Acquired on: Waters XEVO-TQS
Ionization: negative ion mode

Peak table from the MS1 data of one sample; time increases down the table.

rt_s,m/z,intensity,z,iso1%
16,420.983,3.0e6,-,-
16,136.168,2.6e6,-,-
16,399.027,2.6e6,-,-
21,61.771,9.9e6,-,-
21,170.996,2.5e6,-,-
21,156.655,2.3e6,-,-
21,123.939,2.0e6,-,-
24,117.217,2.8e6,-,-
24,200.509,2.3e6,-,-
26,61.451,5.0e6,-,-
26,159.024,3.4e6,-,-
26,158.768,2.9e6,-,-
26,146.923,2.5e6,-,-
29,61.707,8.8e6,-,-
29,171.828,5.4e6,-,-
29,116.576,5.1e6,-,-
29,171.636,4.3e6,-,-
29,158.703,3.4e6,-,-
29,171.892,3.2e6,-,-
29,172.148,3.0e6,-,-
29,158.639,2.5e6,-,-
53,151.213,7.9e6,-,-
53,150.893,7.9e6,-,-
55,150.829,8.8e6,-,-
55,150.957,8.4e6,-,-
55,150.701,6.6e6,-,-
66,150.765,7.5e6,-,-
66,151.085,7.2e6,-,-
69,243.147,6.7e6,-,-
71,141.097,7.7e6,-,-
71,200.765,5.3e6,-,-
71,200.894,4.8e6,-,-
71,283.606,4.4e6,-,-
74,201.150,5.2e6,-,-
74,151.341,4.6e6,-,-
74,509.641,3.9e6,-,-
76,140.585,5.8e6,-,-
76,172.852,4.9e6,-,-
76,172.980,3.2e6,-,-
76,146.923,2.9e6,-,-
79,179.447,9.4e6,-,-
79,256.334,7.2e6,-,-
79,140.713,7.0e6,-,-
79,256.206,4.7e6,-,-
79,532.044,3.8e6,-,-
79,256.142,3.7e6,-,-
79,256.398,3.5e6,-,-
79,116.897,3.1e6,-,-
79,532.173,2.9e6,-,-
79,178.422,2.8e6,-,-
82,243.339,6.5e6,-,-
82,243.403,5.1e6,-,-
82,484.804,4.9e6,-,-
82,200.701,4.1e6,-,-
82,510.217,3.1e6,-,-
84,242.570,1.0e7,-,-
84,509.449,7.0e6,-,-
84,242.826,7.0e6,-,-
84,508.744,7.0e6,-,-
84,243.275,6.8e6,-,-
84,242.762,6.7e6,-,-
84,242.698,6.3e6,-,-
84,200.637,4.9e6,-,-
84,484.740,4.2e6,-,-
84,509.897,3.8e6,-,-
84,173.108,3.8e6,-,-
84,216.386,3.8e6,-,-
84,217.411,3.3e6,-,-
84,265.041,3.0e6,-,-
84,287.831,3.0e6,-,-
84,171.700,2.9e6,-,-
84,180.023,2.9e6,-,-
84,534.989,2.7e6,-,-
84,265.169,2.2e6,-,-
87,140.905,9.2e6,-,-
87,141.033,9.2e6,-,-
87,484.548,8.7e6,-,-
87,564.882,6.0e6,-,-
87,150.573,5.7e6,-,-
87,484.612,5.6e6,-,-
87,565.202,5.2e6,-,-
87,510.025,5.0e6,-,-
87,485.060,4.7e6,-,-
87,201.214,4.5e6,-,-
87,228.422,4.3e6,-,-
87,565.138,3.8e6,-,-
87,164.722,3.1e6,-,-
87,284.310,2.5e6,-,-
90,140.969,9.7e6,-,-
90,140.777,8.3e6,-,-
90,227.846,7.9e6,-,-
90,228.166,7.7e6,-,-
90,228.038,7.5e6,-,-
90,228.102,7.5e6,-,-
90,227.974,6.8e6,-,-
90,227.782,6.6e6,-,-
90,228.230,6.3e6,-,-
90,217.347,6.1e6,-,-
90,228.358,5.8e6,-,-
90,201.086,5.4e6,-,-
